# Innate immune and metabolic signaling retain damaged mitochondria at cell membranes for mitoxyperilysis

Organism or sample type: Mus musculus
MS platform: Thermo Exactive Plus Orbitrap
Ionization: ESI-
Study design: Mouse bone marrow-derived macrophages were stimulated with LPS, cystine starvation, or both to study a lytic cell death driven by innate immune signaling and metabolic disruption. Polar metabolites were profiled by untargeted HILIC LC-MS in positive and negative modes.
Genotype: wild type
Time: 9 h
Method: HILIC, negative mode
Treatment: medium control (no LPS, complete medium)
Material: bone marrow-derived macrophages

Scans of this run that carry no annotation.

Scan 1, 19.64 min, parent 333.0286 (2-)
| m/z | rel. int. |
|---|---|
| 74.0244 | 10 |
| 100.0041 | 12 |
| 128.0354 | 100 |
| 143.0463 | 22 |
| 175.0184 | 16 |
| 184.9326 | 33 |
| 198.9661 | 12 |
| 216.9699 | 62 |
| 232.9537 | 89 |
| 264.9258 | 21 |

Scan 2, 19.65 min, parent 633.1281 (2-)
| m/z | rel. int. |
|---|---|
| 59.0133 | 20 |
| 141.0171 | 100 |
| 236.0654 | 18 |
| 294.0709 | 15 |
| 326.0431 | 27 |
| 328.0588 | 28 |

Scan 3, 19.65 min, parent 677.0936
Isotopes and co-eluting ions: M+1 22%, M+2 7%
| m/z | rel. int. |
|---|---|
| 167.0439 | 22 |
| 193.0596 | 13 |
| 207.0388 | 10 |
| 219.0388 | 10 |
| 236.0654 | 75 |
| 238.0810 | 12 |
| 250.0809 | 13 |
| 294.0709 | 31 |
| 326.0431 | 63 |
| 328.0588 | 100 |

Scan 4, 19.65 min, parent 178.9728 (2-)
| m/z | rel. int. |
|---|---|
| 78.9588 | 23 |
| 96.9696 | 100 |

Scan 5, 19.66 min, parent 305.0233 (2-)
| m/z | rel. int. |
|---|---|
| 59.0133 | 100 |
| 74.0244 | 11 |
| 99.0564 | 9 |
| 128.0354 | 31 |
| 141.0171 | 61 |
| 143.0463 | 37 |
| 179.0463 | 6 |
| 210.0885 | 8 |

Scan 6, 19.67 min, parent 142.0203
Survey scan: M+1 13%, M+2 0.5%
| m/z | rel. int. |
|---|---|
| 59.0133 | 100 |
| 60.0167 | 98 |

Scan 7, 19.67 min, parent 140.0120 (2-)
| m/z | rel. int. |
|---|---|
| 59.0133 | 23 |
| 78.9588 | 100 |
| 140.0119 | 8 |

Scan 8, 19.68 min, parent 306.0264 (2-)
| m/z | rel. int. |
|---|---|
| 59.0133 | 90 |
| 60.0166 | 26 |
| 74.0244 | 27 |
| 99.0564 | 26 |
| 128.0354 | 83 |
| 141.0171 | 39 |
| 142.0204 | 36 |
| 143.0463 | 100 |
| 179.0464 | 17 |
| 210.0886 | 18 |

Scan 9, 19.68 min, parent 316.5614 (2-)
| m/z | rel. int. |
|---|---|
| 74.0244 | 28 |
| 99.0564 | 19 |
| 128.0354 | 82 |
| 143.0463 | 89 |
| 167.0440 | 50 |
| 179.0464 | 20 |
| 193.0596 | 35 |
| 236.0654 | 100 |
| 294.0709 | 33 |
| 326.0431 | 50 |

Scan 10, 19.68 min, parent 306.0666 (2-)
| m/z | rel. int. |
|---|---|
| 59.0133 | 100 |
| 60.0166 | 34 |
| 74.0244 | 22 |
| 99.0565 | 19 |
| 128.0355 | 64 |
| 141.0171 | 41 |
| 142.0204 | 39 |
| 143.0463 | 88 |
| 179.0465 | 14 |
| 210.0886 | 16 |

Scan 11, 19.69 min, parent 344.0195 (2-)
| m/z | rel. int. |
|---|---|
| 115.9111 | 11 |
| 128.0354 | 100 |
| 167.0439 | 28 |
| 184.9327 | 35 |
| 193.0595 | 26 |
| 216.9699 | 58 |
| 232.9537 | 78 |
| 236.0654 | 60 |
| 264.9261 | 10 |
| 326.0433 | 25 |

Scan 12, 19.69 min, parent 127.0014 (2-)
| m/z | rel. int. |
|---|---|
| 59.0133 | 100 |

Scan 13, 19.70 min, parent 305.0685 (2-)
| m/z | rel. int. |
|---|---|
| 59.0133 | 100 |
| 128.0355 | 13 |
| 141.0171 | 62 |
| 143.0463 | 14 |

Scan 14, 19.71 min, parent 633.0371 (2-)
| m/z | rel. int. |
|---|---|
| 59.0133 | 20 |
| 141.0171 | 100 |
| 236.0654 | 4 |
| 326.0431 | 6 |
| 328.0588 | 7 |

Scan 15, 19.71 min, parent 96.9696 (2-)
| m/z | rel. int. |
|---|---|
| 78.9588 | 100 |
| 96.9696 | 23 |

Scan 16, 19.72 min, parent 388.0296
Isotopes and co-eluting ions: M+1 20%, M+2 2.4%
| m/z | rel. int. |
|---|---|
| 59.0133 | 86 |
| 60.0167 | 20 |
| 141.0171 | 100 |
| 142.0204 | 64 |

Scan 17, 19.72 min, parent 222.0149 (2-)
| m/z | rel. int. |
|---|---|
| 59.0133 | 4 |
| 78.9588 | 100 |
| 140.0120 | 74 |

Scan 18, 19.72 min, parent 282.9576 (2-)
| m/z | rel. int. |
|---|---|
| 59.0133 | 41 |
| 78.9588 | 100 |
| 118.9696 | 4 |
| 200.9548 | 71 |

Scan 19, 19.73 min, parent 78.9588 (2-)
| m/z | rel. int. |
|---|---|
| 78.9588 | 100 |

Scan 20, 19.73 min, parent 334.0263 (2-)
| m/z | rel. int. |
|---|---|
| 113.0357 | 88 |
| 128.0354 | 100 |
| 143.0463 | 19 |
| 179.0465 | 33 |
| 186.9280 | 22 |
| 196.0730 | 90 |
| 214.0837 | 35 |
| 218.9650 | 34 |
| 232.9537 | 25 |
| 234.9493 | 51 |

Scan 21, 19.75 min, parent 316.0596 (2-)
| m/z | rel. int. |
|---|---|
| 74.0245 | 26 |
| 91.6323 | 18 |
| 128.0354 | 77 |
| 143.0463 | 79 |
| 167.0440 | 52 |
| 179.0464 | 18 |
| 193.0595 | 29 |
| 236.0654 | 100 |
| 294.0709 | 36 |
| 326.0430 | 45 |

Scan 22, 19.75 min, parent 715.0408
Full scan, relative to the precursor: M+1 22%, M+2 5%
| m/z | rel. int. |
|---|---|
| 59.0133 | 15 |
| 141.0171 | 100 |
| 223.0201 | 7 |

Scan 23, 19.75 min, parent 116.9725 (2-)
| m/z | rel. int. |
|---|---|
| 59.0133 | 100 |
| 71.0499 | 4 |
| 73.0292 | 45 |
| 91.6328 | 17 |
| 116.9726 | 13 |

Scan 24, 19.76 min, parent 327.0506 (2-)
| m/z | rel. int. |
|---|---|
| 78.9588 | 51 |
| 128.0355 | 35 |
| 158.9389 | 42 |
| 167.0439 | 76 |
| 193.0594 | 41 |
| 200.9492 | 31 |
| 236.0655 | 100 |
| 238.0808 | 32 |
| 245.0007 | 31 |
| 294.0709 | 41 |

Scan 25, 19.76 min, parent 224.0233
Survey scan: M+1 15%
| m/z | rel. int. |
|---|---|
| 59.0133 | 100 |
| 60.0167 | 47 |
| 141.0171 | 11 |
| 142.0205 | 23 |

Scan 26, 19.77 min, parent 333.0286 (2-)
| m/z | rel. int. |
|---|---|
| 100.0040 | 17 |
| 105.9968 | 12 |
| 128.0355 | 100 |
| 143.0463 | 26 |
| 175.0186 | 20 |
| 179.0465 | 10 |
| 184.9326 | 34 |
| 216.9700 | 70 |
| 232.9538 | 90 |
| 264.9260 | 23 |

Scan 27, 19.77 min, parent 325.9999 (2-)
| m/z | rel. int. |
|---|---|
| 59.0133 | 25 |
| 78.9588 | 100 |
| 160.9624 | 5 |
| 161.9939 | 8 |
| 184.9599 | 63 |
| 236.0654 | 4 |
| 243.9970 | 30 |

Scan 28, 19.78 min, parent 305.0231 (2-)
| m/z | rel. int. |
|---|---|
| 59.0133 | 100 |
| 141.0171 | 57 |

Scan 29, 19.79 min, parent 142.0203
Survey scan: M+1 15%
| m/z | rel. int. |
|---|---|
| 59.0133 | 99 |
| 60.0167 | 100 |

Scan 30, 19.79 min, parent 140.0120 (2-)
| m/z | rel. int. |
|---|---|
| 59.0133 | 22 |
| 78.9588 | 100 |
| 140.0120 | 8 |

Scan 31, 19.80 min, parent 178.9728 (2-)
| m/z | rel. int. |
|---|---|
| 78.9588 | 23 |
| 96.9696 | 100 |

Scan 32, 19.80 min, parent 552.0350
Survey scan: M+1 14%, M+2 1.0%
| m/z | rel. int. |
|---|---|
| 59.0133 | 29 |
| 60.0167 | 5 |
| 141.0171 | 100 |
| 142.0204 | 38 |

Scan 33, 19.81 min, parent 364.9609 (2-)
| m/z | rel. int. |
|---|---|
| 59.0133 | 16 |
| 78.9588 | 25 |
| 118.9696 | 13 |
| 141.0172 | 7 |
| 200.9549 | 100 |

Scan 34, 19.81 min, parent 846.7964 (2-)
| m/z | rel. int. |
|---|---|
| 142.0512 | 15 |
| 290.0883 | 100 |
| 306.1197 | 14 |
| 511.1782 | 14 |
| 655.2230 | 12 |
| 715.2442 | 10 |
| 1038.3651 | 11 |
| 1242.4294 | 32 |
| 1284.4390 | 9 |
| 1302.4448 | 25 |

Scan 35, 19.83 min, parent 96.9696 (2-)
| m/z | rel. int. |
|---|---|
| 78.9588 | 100 |
| 96.9696 | 22 |

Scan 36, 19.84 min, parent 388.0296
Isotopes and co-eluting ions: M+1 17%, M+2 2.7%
| m/z | rel. int. |
|---|---|
| 59.0133 | 81 |
| 60.0167 | 19 |
| 141.0171 | 100 |
| 142.0204 | 66 |

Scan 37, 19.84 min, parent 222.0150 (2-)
| m/z | rel. int. |
|---|---|
| 78.9588 | 100 |
| 140.0120 | 78 |

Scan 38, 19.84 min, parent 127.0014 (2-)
| m/z | rel. int. |
|---|---|
| 59.0133 | 100 |
| 83.0500 | 6 |

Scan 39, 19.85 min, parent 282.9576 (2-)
| m/z | rel. int. |
|---|---|
| 59.0133 | 42 |
| 78.9588 | 100 |
| 200.9548 | 67 |

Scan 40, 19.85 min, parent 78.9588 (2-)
| m/z | rel. int. |
|---|---|
| 78.9588 | 100 |

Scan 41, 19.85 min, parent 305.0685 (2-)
| m/z | rel. int. |
|---|---|
| 59.0133 | 100 |
| 141.0171 | 59 |

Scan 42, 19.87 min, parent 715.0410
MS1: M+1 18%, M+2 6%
| m/z | rel. int. |
|---|---|
| 59.0133 | 15 |
| 141.0171 | 100 |
| 223.0202 | 6 |

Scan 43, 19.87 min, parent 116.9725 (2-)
| m/z | rel. int. |
|---|---|
| 59.0133 | 100 |
| 73.0292 | 55 |
| 116.9725 | 5 |

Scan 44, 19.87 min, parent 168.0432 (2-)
| m/z | rel. int. |
|---|---|
| 78.9588 | 100 |
| 168.0433 | 4 |

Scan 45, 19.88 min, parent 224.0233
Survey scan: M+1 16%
| m/z | rel. int. |
|---|---|
| 59.0133 | 100 |
| 60.0167 | 49 |
| 141.0172 | 13 |
| 142.0205 | 21 |

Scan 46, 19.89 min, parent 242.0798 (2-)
| m/z | rel. int. |
|---|---|
| 59.0133 | 100 |
| 78.9588 | 64 |
| 168.0433 | 36 |

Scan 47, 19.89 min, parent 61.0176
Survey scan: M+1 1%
| m/z | rel. int. |
|---|---|
| 61.0176 | 100 |

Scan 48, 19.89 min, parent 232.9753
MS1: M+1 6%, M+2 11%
| m/z | rel. int. |
|---|---|
| 59.0133 | 100 |
| 188.9858 | 6 |

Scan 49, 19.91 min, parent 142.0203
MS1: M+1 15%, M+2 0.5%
| m/z | rel. int. |
|---|---|
| 59.0133 | 98 |
| 60.0167 | 100 |

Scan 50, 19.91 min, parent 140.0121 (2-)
| m/z | rel. int. |
|---|---|
| 59.0133 | 19 |
| 78.9588 | 100 |
| 140.0120 | 8 |

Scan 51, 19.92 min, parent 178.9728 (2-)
| m/z | rel. int. |
|---|---|
| 78.9588 | 23 |
| 96.9696 | 100 |

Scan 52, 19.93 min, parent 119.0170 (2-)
| m/z | rel. int. |
|---|---|
| 59.0133 | 5 |
| 60.9746 | 2 |
| 76.9697 | 40 |
| 94.9806 | 12 |
| 101.0065 | 5 |
| 117.0014 | 2 |
| 119.0171 | 100 |
| 137.0277 | 2 |

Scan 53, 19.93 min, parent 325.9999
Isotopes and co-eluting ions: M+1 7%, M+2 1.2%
| m/z | rel. int. |
|---|---|
| 59.0133 | 30 |
| 78.9588 | 100 |
| 134.0474 | 7 |
| 160.9622 | 8 |
| 161.9940 | 9 |
| 184.9599 | 64 |
| 243.9970 | 33 |
| 244.1417 | 5 |

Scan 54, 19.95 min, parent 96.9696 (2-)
| m/z | rel. int. |
|---|---|
| 78.9588 | 100 |
| 96.9696 | 22 |

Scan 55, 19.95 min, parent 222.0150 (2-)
| m/z | rel. int. |
|---|---|
| 59.0133 | 4 |
| 78.9588 | 100 |
| 140.0120 | 73 |

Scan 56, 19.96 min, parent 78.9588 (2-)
| m/z | rel. int. |
|---|---|
| 78.9588 | 100 |

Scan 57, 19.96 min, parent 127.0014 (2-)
| m/z | rel. int. |
|---|---|
| 59.0133 | 100 |
| 83.0500 | 5 |

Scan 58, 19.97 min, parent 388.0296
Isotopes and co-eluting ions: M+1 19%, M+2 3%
| m/z | rel. int. |
|---|---|
| 59.0133 | 83 |
| 60.0167 | 19 |
| 141.0171 | 100 |
| 142.0204 | 64 |

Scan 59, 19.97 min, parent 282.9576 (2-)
| m/z | rel. int. |
|---|---|
| 59.0133 | 40 |
| 78.9588 | 100 |
| 200.9548 | 72 |

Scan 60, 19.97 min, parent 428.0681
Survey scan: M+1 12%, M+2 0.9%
| m/z | rel. int. |
|---|---|
| 59.0133 | 100 |
| 78.9588 | 30 |
| 96.9696 | 8 |
| 122.9854 | 34 |
| 134.0474 | 13 |
| 141.0171 | 48 |
| 200.9549 | 5 |
| 204.9884 | 7 |
| 272.0284 | 9 |
| 346.0563 | 8 |
